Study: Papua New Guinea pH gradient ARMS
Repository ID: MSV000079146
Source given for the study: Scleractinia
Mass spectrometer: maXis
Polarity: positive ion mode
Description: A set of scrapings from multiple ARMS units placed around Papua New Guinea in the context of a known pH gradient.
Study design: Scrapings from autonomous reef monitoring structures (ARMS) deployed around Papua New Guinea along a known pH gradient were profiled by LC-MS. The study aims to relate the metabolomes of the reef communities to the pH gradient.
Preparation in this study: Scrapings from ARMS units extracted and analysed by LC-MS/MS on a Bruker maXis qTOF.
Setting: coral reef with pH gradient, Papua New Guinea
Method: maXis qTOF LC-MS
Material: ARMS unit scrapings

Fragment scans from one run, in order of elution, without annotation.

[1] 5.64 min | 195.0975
strong (>30%): 121.028
medium (5-30%): 95.051 96.054 104.991 105.069 107.070 109.957 122.028 123.033 133.000 139.036 149.060 157.091

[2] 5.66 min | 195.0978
strong (>30%): 95.051 121.028
medium (5-30%): 96.050 103.059 111.042 111.986 117.932 122.033 127.003 139.038 149.056 150.058 150.082 165.019 165.072
weak (<5%): 95.112 122.050

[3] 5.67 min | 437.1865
strong (>30%): 437.193
medium (5-30%): 98.976 106.068 107.969 124.957 132.065 139.032 174.062 178.073 179.105 184.894 195.100 197.034 201.072 217.113 219.020 223.163 225.154 226.901 233.092 245.089 253.989 257.104 259.093 261.166 272.952 277.008 278.884 298.101 303.109 348.331 355.139 363.120 374.274 395.161 407.175

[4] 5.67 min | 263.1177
strong (>30%): 149.013 261.131
medium (5-30%): 91.050 94.015 95.088 97.028 105.941 110.977 112.987 124.988 129.018 131.004 135.076 138.020 140.984 141.067 153.020 156.038 160.001 169.101 170.993 191.019 193.121 196.976 197.185 199.149 200.920 201.004 206.015 223.030 224.092 241.006 245.024 253.118 256.157 257.069

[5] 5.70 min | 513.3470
strong (>30%): 511.334 513.354
medium (5-30%): 104.108 107.967 110.061 124.997 162.135 164.044 204.080 216.138 217.163 231.099 243.938 249.112 249.144 253.194 259.170 262.225 277.114 343.235 345.237 352.258 374.860 386.935 399.020 401.189 410.809 427.177 427.272 428.062 429.307 430.293 436.250 455.254 493.336 510.340

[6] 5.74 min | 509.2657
strong (>30%): 509.272
medium (5-30%): 104.102 129.999 139.079 143.114 157.114 159.113 175.040 180.929 189.132 207.103 247.996 250.160 253.188 265.005 269.123 271.167 278.183 281.262 291.184 292.912 299.192 308.174 314.086 343.225 347.209 364.137 375.026 380.197 415.138 427.277 429.298 433.292 442.249 449.994 475.128

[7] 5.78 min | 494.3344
strong (>30%): 184.071 313.124
medium (5-30%): 64.991 98.988 125.000 127.072 128.014 132.038 135.000 135.115 161.135 189.121 211.207 219.095 220.940 241.922 252.900 292.156 298.893 314.884 319.178 324.029 327.117 349.142 356.191 357.209 369.182 373.163 398.142 417.257 424.049 431.314 438.286 439.115 451.183 477.100

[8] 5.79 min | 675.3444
strong (>30%): 129.088 197.043 204.123 205.083 226.950 243.935 262.146 331.114 337.230 378.968 393.186 400.130 409.206 413.206 413.262 414.283 415.308 419.219 430.921 437.761 451.204 459.178 473.139 487.014 498.252 510.858 519.849 527.834 559.356 585.284 587.322 591.168 612.178 659.284 672.396 673.298

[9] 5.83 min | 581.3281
strong (>30%): 174.090 193.040
medium (5-30%): 104.107 119.083 120.086 126.092 134.095 146.094 147.079 159.086 164.113 170.068 175.075 175.096 176.077 194.045 195.039 196.045 207.106 211.080 213.042 228.080 230.076 236.203 240.096 263.125 278.037 280.115 283.031 283.242 369.253 380.259 418.234 427.212 436.242 566.899

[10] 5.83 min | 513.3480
strong (>30%): 105.071 121.112 134.099 139.037 161.093 182.077 249.051 249.157 252.888 258.009 267.060 267.112 277.278 283.060 287.073 331.108 334.186 343.228 344.225 344.879 345.186 345.240 346.242 358.177 372.253 401.175 420.255 427.278 457.237 468.687 495.325 511.289 511.341
medium (5-30%): 114.124 265.135 308.123

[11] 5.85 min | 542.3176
strong (>30%): 104.107 184.073
medium (5-30%): 105.071 131.088 159.116 166.061 185.075 186.088 199.049 218.921 261.149 271.206 301.123 329.125 481.229 482.249 524.297 526.346 542.320
weak (<5%): 198.970 218.097 240.062 258.113 259.202 279.130 320.877 335.256 385.235 396.849 418.840 437.211 483.236 492.833 515.285 524.344 525.311

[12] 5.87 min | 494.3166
strong (>30%): 184.071
medium (5-30%): 104.107 105.107 109.096 119.082 123.112 131.083 163.013 166.058 185.073 186.075 206.118 236.149 237.147 274.252 299.194 299.253 309.268 311.256 400.109 417.238 429.252
weak (<5%): 124.998 136.930 137.128 143.080 157.096 223.097 227.132 258.106 307.293 318.879 401.172 405.260 439.226 478.154

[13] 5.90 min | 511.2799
strong (>30%): 145.094 149.138 171.113 190.109 198.086 221.111 224.109 231.168 249.153 259.206 280.071 280.175 298.175 301.091 343.227 345.232 438.214 509.329
medium (5-30%): 109.096 133.101 171.087 212.104 215.121 236.930 259.012 318.854 324.207 327.230 344.220 373.220 403.033 413.140 440.947 445.216 469.047 474.299

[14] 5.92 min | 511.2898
strong (>30%): 280.170 511.296
medium (5-30%): 104.110 105.069 126.054 135.083 136.073 137.056 143.093 144.040 145.076 154.937 173.074 173.095 181.991 185.040 224.106 232.149 249.188 255.178 289.117 303.137 326.219 327.190 342.253 343.221 358.878 367.148 411.258 428.284 454.182 456.246 476.249 494.302 495.347 509.322

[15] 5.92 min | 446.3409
strong (>30%): 236.148
medium (5-30%): 90.976 109.108 111.114 118.054 121.099 130.088 136.947 160.990 168.101 188.918 223.051 237.157 250.945 251.122 258.137 267.285 276.989 285.237 289.188 302.925 309.102 310.172 332.296 332.895 338.910 348.269 357.097 365.172 390.225 394.423 398.179 401.191 428.344 429.349 443.707

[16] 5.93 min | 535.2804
strong (>30%): 104.108 132.102 533.322
medium (5-30%): 114.102 141.067 158.961 166.062 176.995 184.070 211.138 223.155 226.126 226.947 237.053 273.141 275.861 295.021 303.022 303.206 313.146 326.924 351.952 356.988 384.205 409.288 412.871 417.112 421.129 433.235 451.797 465.070 482.270 495.077 498.084 509.102 532.362

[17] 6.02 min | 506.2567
strong (>30%): 105.075 107.084 131.072 159.116 165.129 184.069 189.165 192.955 217.111 220.931 235.093 236.921 238.947 243.029 254.997 268.177 279.243 280.145 281.068 297.141 311.250 324.908 326.276 327.190 333.204 345.215 359.206 401.147 403.230 412.240 415.175 422.809 431.302 446.331 465.323 470.277

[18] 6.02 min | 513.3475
strong (>30%): 132.947 198.970 256.088 345.240 365.689 420.949 511.338
medium (5-30%): 120.080 131.084 133.106 158.961 185.095 193.042 206.936 209.081 210.084 228.052 257.060 259.950 263.172 271.167 277.138 284.167 297.082 322.212 344.225 346.239 351.821 361.265 363.219 373.237 427.279 428.281 433.238 497.240 511.267

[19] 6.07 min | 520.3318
strong (>30%): 184.072
medium (5-30%): 104.105 117.057 124.995 144.102 147.113 149.092 169.081 185.074 236.141 240.096 258.114 259.167 274.923 280.175 293.069 298.900 310.689 318.174 329.108 337.271 338.280 357.142 359.157 377.065 391.275 405.479 429.135 431.277 439.241 447.190 460.223 488.694 505.243 517.316 517.375

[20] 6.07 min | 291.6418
strong (>30%): 104.108 124.999 162.944 180.956 184.071
medium (5-30%): 93.074 95.087 105.111 107.086 112.991 136.934 154.942 158.042 159.043 163.097 163.960 165.170 167.048 171.082 185.077 190.061 192.960 193.049 207.086 210.966 228.973 240.100 250.057 253.112 254.992 257.217

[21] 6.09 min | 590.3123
strong (>30%): 104.107 531.248
medium (5-30%): 105.109 109.101 116.105 146.985 266.095 297.085 385.279 408.254 488.231 532.252 533.255 590.311
weak (<5%): 236.945 237.089 237.138 284.062 291.153 381.230 387.226 438.461 497.171 513.331 550.280 588.344

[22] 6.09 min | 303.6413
strong (>30%): 104.110 112.992 131.086 162.945 184.074 240.097
medium (5-30%): 112.016 125.001 131.002 137.131 146.101 147.084 149.097 157.103 159.051 169.065 170.107 171.118 181.103 185.075 185.102 194.132 195.980 200.965 201.160 201.180 203.175 212.236 234.087 236.984 238.142 240.035 242.108 254.993 262.033 265.096

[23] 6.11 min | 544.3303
strong (>30%): 184.072
medium (5-30%): 104.106 118.045 119.083 125.000 127.038 128.952 133.100 142.940 144.943 147.995 152.083 185.079 219.079 279.169 297.074 297.157 328.857 334.894 337.164 337.280 354.235 383.057 398.240 420.294 439.297 442.486 448.181 456.260 480.486 483.243 483.322 484.302 526.334 528.334 541.247

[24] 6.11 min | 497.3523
strong (>30%): 184.072 236.149 329.244
medium (5-30%): 104.114 110.059 118.051 119.052 162.113 164.153 166.056 175.115 191.021 191.102 199.141 218.129 237.152 245.077 258.108 273.044 273.182 291.146 330.243 349.230 383.205 391.285 395.192 408.292 413.297 417.288 437.206 459.279 460.299 478.341 478.357 479.342 483.002

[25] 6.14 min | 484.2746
strong (>30%): 174.091 193.040 195.035
medium (5-30%): 121.068 124.997 128.111 136.075 146.091 147.082 164.922 165.041 171.110 177.161 182.063 192.101 194.041 194.101 195.062 195.095 197.119 211.010 211.049 213.051 236.119 252.179 254.129 262.923 278.897 307.016 326.110 358.233 363.139 397.257 415.718 434.237 467.209

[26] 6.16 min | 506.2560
strong (>30%): 506.261
medium (5-30%): 104.106 143.064 149.128 153.089 163.130 164.927 184.073 192.107 240.210 241.176 243.081 249.012 269.213 289.150 293.180 303.132 311.243 380.177 442.156 444.245 445.287 447.255 453.247 454.155 463.195 487.312 490.326
weak (<5%): 125.001 194.998 239.122 278.202 295.047 430.020 438.814 441.286

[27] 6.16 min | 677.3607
strong (>30%): 90.985 109.099 147.086 200.951 233.095 239.134 263.145 289.148 301.181 313.180 315.003 339.292 345.210 359.220 360.194 363.173 373.266 375.145 401.105 409.246 410.229 413.221 413.280 444.183 460.928 461.180 494.309 511.195 537.313 571.232 578.834 606.738 621.137 671.352 674.201 674.294

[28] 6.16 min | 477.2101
strong (>30%): 104.105 119.092 126.053 126.091 127.108 130.990 152.060 165.093 173.008 184.077 187.141 195.112 201.041 219.050 221.111 249.062 249.147 267.180 307.130 311.083 311.154 325.276 335.065 343.722 357.152 357.243 366.145 373.162 377.272 405.161 405.221 406.151 444.280 446.292 456.299 475.312

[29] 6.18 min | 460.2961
strong (>30%): 460.301
medium (5-30%): 98.097 99.099 112.110 116.070 137.060 148.118 154.941 166.053 188.152 194.112 195.100 203.018 210.143 210.166 218.134 228.156 236.150 274.193 279.115 290.155 303.090 308.163 310.193 315.052 318.225 334.097 363.161 371.273 393.180 424.325 441.306 442.340 454.727 457.391 458.179

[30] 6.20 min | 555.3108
strong (>30%): 233.088 289.153
medium (5-30%): 168.072 251.110 290.155 291.196 307.164 373.235 387.249 446.893 474.537 495.338
weak (<5%): 105.109 173.089 177.025 227.069 291.160 332.840 389.264 415.226 417.273 420.278 421.352 439.239 446.859 471.298 479.039 500.207 511.096

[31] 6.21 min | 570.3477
strong (>30%): 104.107 184.071 570.354
medium (5-30%): 125.000 158.967 175.952 186.048 191.176 209.138 221.152 251.102 258.110 262.916 268.036 282.283 297.078 298.899 301.191 302.149 305.218 323.148 345.236 386.286 387.166 413.699 427.103 443.290 446.304 465.318 466.301 466.864 491.115 523.831 529.283 552.346 553.360

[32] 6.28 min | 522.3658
strong (>30%): 184.072
medium (5-30%): 121.969 123.079 125.002 133.986 161.998 166.064 185.073 217.002 227.045 236.177 236.927 237.153 237.218 247.128 247.247 263.184 265.253 331.150 334.290 336.890 339.306 342.192 350.248 361.237 370.181 387.155 388.162 391.258 400.914 438.156 454.265 481.233 485.241 520.260 520.361

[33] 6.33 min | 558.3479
strong (>30%): 104.109 184.072
medium (5-30%): 96.093 97.103 124.049 144.101 158.963 171.082 181.023 185.072 195.000 199.037 229.165 237.111 239.238 252.144 257.248 269.047 275.154 284.935 313.272 319.239 353.274 355.230 357.139 387.104 387.159 391.172 394.193 442.265 452.168 464.229 481.146 555.258 555.360 556.374

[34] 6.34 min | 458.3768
strong (>30%): 458.382
medium (5-30%): 98.982 107.083 109.096 129.102 130.087 135.050 140.974 141.055 144.098 147.117 149.130 156.969 170.151 176.999 183.058 193.987 201.092 204.183 210.920 217.075 236.150 256.900 261.079 267.209 306.231 324.136 330.136 331.222 356.325 371.212 383.241 405.165 413.185 417.231 456.363

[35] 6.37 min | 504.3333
strong (>30%): 445.265
medium (5-30%): 104.104 113.126 124.088 135.120 157.061 159.116 167.107 168.078 169.099 176.997 195.003 239.181 244.131 257.181 274.141 284.223 295.020 333.232 340.296 343.158 360.164 391.203 395.209 401.253 404.321 410.721 416.200 419.222 437.257 438.228 445.208 446.278 447.272 454.346 502.353

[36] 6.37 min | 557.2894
strong (>30%): 239.235 313.273
medium (5-30%): 94.077 95.088 97.104 109.031 109.102 113.135 123.116 127.144 139.109 165.164 184.070 191.003 240.240 257.248 314.274 315.276 329.241 345.237 446.044 496.356 555.359
weak (<5%): 91.056 98.097 110.029 125.128 132.997 137.130 151.069 158.958 199.076 241.246 254.135 258.248 310.915

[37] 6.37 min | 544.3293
strong (>30%): 104.106 485.263
medium (5-30%): 106.116 120.890 121.098 123.049 139.072 146.984 184.075 185.081 258.110 261.962 339.291 340.285 345.007 345.203 359.205 360.852 427.206 441.257 443.299 444.864 445.851 457.296 463.440 468.190 482.273 485.359 486.261 487.106 487.269 488.278 526.328 528.357 541.255 544.332

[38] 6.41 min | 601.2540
strong (>30%): 109.066 116.037 126.983 128.994 137.091 141.062 157.099 159.119 165.091 221.151 227.130 243.048 250.977 252.078 262.924 277.135 277.175 288.991 289.157 290.190 291.208 307.009 344.052 351.251 367.225 372.653 389.066 399.801 451.150 473.270 482.301 514.230 524.178 555.274 584.457 599.424

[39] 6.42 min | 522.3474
strong (>30%): 99.040 104.107 109.103 136.124 184.073 225.218 232.127 232.929 236.147 241.109 304.841 318.877 333.055 365.320 386.291 416.137 418.295 445.256 481.253 482.135 483.294 504.352
medium (5-30%): 124.999 135.111 173.074 185.078 211.167 234.224 338.171 339.287 376.084 376.254 381.165 419.187 450.263 467.202

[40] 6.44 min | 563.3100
strong (>30%): 97.064 104.116 110.068 131.081 132.104 135.115 173.090 179.068 184.075 199.133 201.121 226.953 227.196 287.110 291.191 343.885 347.211 364.864 366.158 376.257 379.263 394.889 395.221 401.286 408.322 409.235 417.298 436.850 440.247 444.286 483.337 497.245 497.360 501.746 525.328 560.332
